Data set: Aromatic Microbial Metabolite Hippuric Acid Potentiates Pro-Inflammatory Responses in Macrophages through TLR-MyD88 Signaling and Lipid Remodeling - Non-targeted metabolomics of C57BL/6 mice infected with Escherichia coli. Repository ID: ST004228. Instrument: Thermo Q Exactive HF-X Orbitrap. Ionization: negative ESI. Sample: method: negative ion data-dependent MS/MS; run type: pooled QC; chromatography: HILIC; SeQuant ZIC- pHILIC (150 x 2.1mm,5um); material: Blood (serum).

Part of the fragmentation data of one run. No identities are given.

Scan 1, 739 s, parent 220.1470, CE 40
       m/z  Rel. Int.
=====================
   55.0468         14
   61.0032         12
   67.9051         13
  148.0529         69
  205.1234        294
  213.9377         14
  220.1476       1000

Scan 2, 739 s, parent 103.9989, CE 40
       m/z  Rel. Int.
=====================
   84.5922       1000

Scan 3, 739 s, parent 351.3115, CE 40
       m/z  Rel. Int.
=====================
   78.9590        239
  156.9462        805
  174.9567       1000

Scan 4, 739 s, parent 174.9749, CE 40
       m/z  Rel. Int.
=====================
   78.9590        472
  156.9462       1000

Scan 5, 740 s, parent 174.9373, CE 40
       m/z  Rel. Int.
=====================
   78.9590        413
  156.9462       1000

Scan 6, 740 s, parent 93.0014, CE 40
       m/z  Rel. Int.
=====================
   65.0396       1000
   73.0113        197
   74.9908        371
   76.9875        266
   93.0016        176

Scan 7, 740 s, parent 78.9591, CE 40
       m/z  Rel. Int.
=====================
   78.9190         10
   78.9591       1000

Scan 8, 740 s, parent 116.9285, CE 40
       m/z  Rel. Int.
=====================
   69.9371         46
   79.0548         43
  100.9259       1000
  109.9286         49

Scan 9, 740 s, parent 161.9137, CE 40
       m/z  Rel. Int.
=====================
  115.9207       1000
  161.9130        129

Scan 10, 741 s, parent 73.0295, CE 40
       m/z  Rel. Int.
=====================
   73.0295       1000

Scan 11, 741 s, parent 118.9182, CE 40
       m/z  Rel. Int.
=====================
  101.9239        155
  102.9230         85
  117.1011         27
  118.9186       1000

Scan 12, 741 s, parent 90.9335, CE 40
       m/z  Rel. Int.
=====================
   59.9670         68
   74.9908       1000
   90.9335        288

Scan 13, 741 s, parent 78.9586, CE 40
       m/z  Rel. Int.
=====================
   78.9189         11
   78.9591       1000

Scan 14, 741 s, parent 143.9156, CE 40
       m/z  Rel. Int.
=====================
   71.0967        378
   99.9260       1000
  107.9263        377
  108.0014        491

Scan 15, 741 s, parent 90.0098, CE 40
       m/z  Rel. Int.
=====================
   54.3442         38
   57.8361         42
   59.0454         33
   60.1385         34
   69.4958         35
   86.6550         47
   90.0098       1000

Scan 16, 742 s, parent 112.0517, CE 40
       m/z  Rel. Int.
=====================
   53.6752        228
   60.5441        180
   64.9234        183
   69.2356        239
   69.4617        189
   93.5883        236
  112.0518       1000

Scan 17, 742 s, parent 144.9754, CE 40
       m/z  Rel. Int.
=====================
   53.1714        874
   63.6103        928
   66.5204        999
   68.3204        917
   73.8847        919
   92.8647       1000

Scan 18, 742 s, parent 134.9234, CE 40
       m/z  Rel. Int.
=====================
  107.0505       1000

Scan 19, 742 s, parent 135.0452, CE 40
       m/z  Rel. Int.
=====================
   58.9360        770
  135.0451       1000

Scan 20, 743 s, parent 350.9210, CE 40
       m/z  Rel. Int.
=====================
   78.9590        221
  156.9462        826
  174.9568       1000

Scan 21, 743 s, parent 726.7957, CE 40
       m/z  Rel. Int.
=====================
   78.9590         50
  156.9465         85
  174.9576         32
  276.8902         83
  278.8681        205
  338.8569         46
  356.8563        436
  374.8671       1000
  374.9284         35
  550.8340        188

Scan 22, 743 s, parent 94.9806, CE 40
       m/z  Rel. Int.
=====================
   61.6605         42
   67.6809         38
   74.9265         45
   77.9697       1000
   89.5591         40
   92.4007         41
   93.4519         39

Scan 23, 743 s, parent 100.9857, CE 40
       m/z  Rel. Int.
=====================
   59.0135        667
   73.0294       1000
   84.0125        750
   97.9290        717

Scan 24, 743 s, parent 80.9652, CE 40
       m/z  Rel. Int.
=====================
   68.9173         35
   78.9591        491
   80.9653       1000

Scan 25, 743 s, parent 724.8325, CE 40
       m/z  Rel. Int.
=====================
   78.9591         99
  156.9463        635
  174.9568        895
  258.8824        131
  276.8921        121
  336.8677        394
  354.8802        270
  372.8925       1000
  548.8563        126

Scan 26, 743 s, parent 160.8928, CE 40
       m/z  Rel. Int.
=====================
   59.0136        111
   60.9928         38
   71.0140         39
   72.9696         46
   73.0295         73
   83.0139         48
   85.0293         99
  101.0244         47
  113.0238         37
  131.0353         80
  143.8894         65
  160.8929       1000

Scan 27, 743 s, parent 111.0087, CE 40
       m/z  Rel. Int.
=====================
   65.9986       1000
  111.0083        484

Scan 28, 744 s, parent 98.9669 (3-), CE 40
       m/z  Rel. Int.
=====================
   66.5629        803
  134.2282       1000

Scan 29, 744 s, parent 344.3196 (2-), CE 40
       m/z  Rel. Int.
=====================
   56.5436        119
   78.9588        334
   95.7769        132
  126.5916        115
  135.1725        117
  170.7164        134
  298.8395        434
  335.3156       1000
  344.3190        389

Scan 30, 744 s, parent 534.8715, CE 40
       m/z  Rel. Int.
=====================
  152.9655        212
  195.2304        229
  200.9528        525
  255.1694        224
  304.2563       1000
  358.9084        729

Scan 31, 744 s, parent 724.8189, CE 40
       m/z  Rel. Int.
=====================
   78.9592        138
  100.9772         78
  118.9949         82
  156.9462        598
  174.9567        981
  191.8612         87
  258.8828        100
  304.2452         86
  336.8697        369
  350.9197         91
  354.8809        234
  372.8932       1000

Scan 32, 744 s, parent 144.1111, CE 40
       m/z  Rel. Int.
=====================
   59.5266       1000

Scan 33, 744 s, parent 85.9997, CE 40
       m/z  Rel. Int.
=====================
   56.9040         46
   58.5960         55
   77.8147         62
   81.7778         59
   85.9997       1000

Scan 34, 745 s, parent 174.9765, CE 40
       m/z  Rel. Int.
=====================
   78.9590        473
  156.9462       1000

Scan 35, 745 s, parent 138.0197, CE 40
       m/z  Rel. Int.
=====================
   56.7894        623
  102.2977        500
  109.0252       1000

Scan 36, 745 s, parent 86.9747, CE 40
       m/z  Rel. Int.
=====================
   78.9590       1000

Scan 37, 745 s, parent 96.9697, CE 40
       m/z  Rel. Int.
=====================
   78.9591       1000
   78.9668        254
   96.9697        139

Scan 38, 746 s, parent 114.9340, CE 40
       m/z  Rel. Int.
=====================
   61.3870         26
   62.2397         28
   68.6931         28
   97.9313        352
  100.2910         34
  114.9340       1000

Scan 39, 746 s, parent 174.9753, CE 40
       m/z  Rel. Int.
=====================
   78.9590        431
  156.9462       1000

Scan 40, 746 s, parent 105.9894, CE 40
       m/z  Rel. Int.
=====================
   59.9964       1000
   76.2910         55
   78.9587        171
   86.3944         51
  105.9892         89

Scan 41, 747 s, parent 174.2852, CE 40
       m/z  Rel. Int.
=====================
   78.9590        382
  156.9461       1000

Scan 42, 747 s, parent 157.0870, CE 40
       m/z  Rel. Int.
=====================
   78.9590       1000

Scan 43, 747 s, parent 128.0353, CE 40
       m/z  Rel. Int.
=====================
   52.3983        516
   66.4660        458
  107.0414        504
  120.3410        438
  128.0354       1000

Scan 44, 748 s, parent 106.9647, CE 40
       m/z  Rel. Int.
=====================
   58.4334        117
   76.9798        367
   78.9591       1000

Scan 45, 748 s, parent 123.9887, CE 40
       m/z  Rel. Int.
=====================
   78.9590       1000
   85.4366        481
   94.0299        711

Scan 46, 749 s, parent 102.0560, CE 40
       m/z  Rel. Int.
=====================
   58.3656        789
   72.3074        686
   73.0295       1000
   73.6371        714
   98.7194        649
  102.0562        977

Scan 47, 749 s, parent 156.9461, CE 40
       m/z  Rel. Int.
=====================
   78.9590       1000
  156.9462        779

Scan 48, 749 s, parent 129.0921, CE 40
       m/z  Rel. Int.
=====================
   54.6965        253
   63.8496        261
   69.2115        268
   69.7272        251
  129.0921       1000

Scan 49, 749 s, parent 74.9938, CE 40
       m/z  Rel. Int.
=====================
   54.2888         60
   59.9671        612
   66.2565         53
   74.9901        403
   74.9937       1000

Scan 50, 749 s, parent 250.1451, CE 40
       m/z  Rel. Int.
=====================
   71.0620         33
   78.9589        322
  151.8645         33
  178.0515         97
  179.0594         42
  216.8512        177
  217.8486         54
  218.1199         32
  231.8747        302
  232.8732         89
  250.1450       1000

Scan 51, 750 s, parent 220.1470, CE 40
       m/z  Rel. Int.
=====================
   55.0470         14
   68.9179         11
  148.0532         60
  161.9265         17
  205.1234        257
  220.1474       1000

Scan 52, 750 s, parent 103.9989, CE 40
       m/z  Rel. Int.
=====================
   60.0089       1000
   78.8470        782
   79.0804        871
   98.0183        838

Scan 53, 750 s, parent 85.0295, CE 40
       m/z  Rel. Int.
=====================
   56.9846        361
   63.0243        328
   63.9899        332
   69.9088        332
   71.9310        315
   80.0928        357
   85.0296       1000

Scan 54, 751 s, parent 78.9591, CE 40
       m/z  Rel. Int.
=====================
   78.9188         10
   78.9590       1000

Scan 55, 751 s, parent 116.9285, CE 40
       m/z  Rel. Int.
=====================
   50.0436         35
   66.3630         41
   77.5954         37
  100.9259       1000

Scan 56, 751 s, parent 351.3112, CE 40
       m/z  Rel. Int.
=====================
   78.9590        257
  156.9461        845
  174.9567       1000

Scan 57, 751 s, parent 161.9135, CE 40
       m/z  Rel. Int.
=====================
   81.5939         31
  115.9207       1000
  151.5400         36
  161.9135        166

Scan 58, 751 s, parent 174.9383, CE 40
       m/z  Rel. Int.
=====================
   78.9590        432
  156.9461       1000

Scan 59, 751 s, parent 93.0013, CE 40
       m/z  Rel. Int.
=====================
   65.0395       1000
   74.9907        434
   76.9876        389

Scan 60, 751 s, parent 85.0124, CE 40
       m/z  Rel. Int.
=====================
   52.0513        839
   67.5241        871
   73.6752       1000
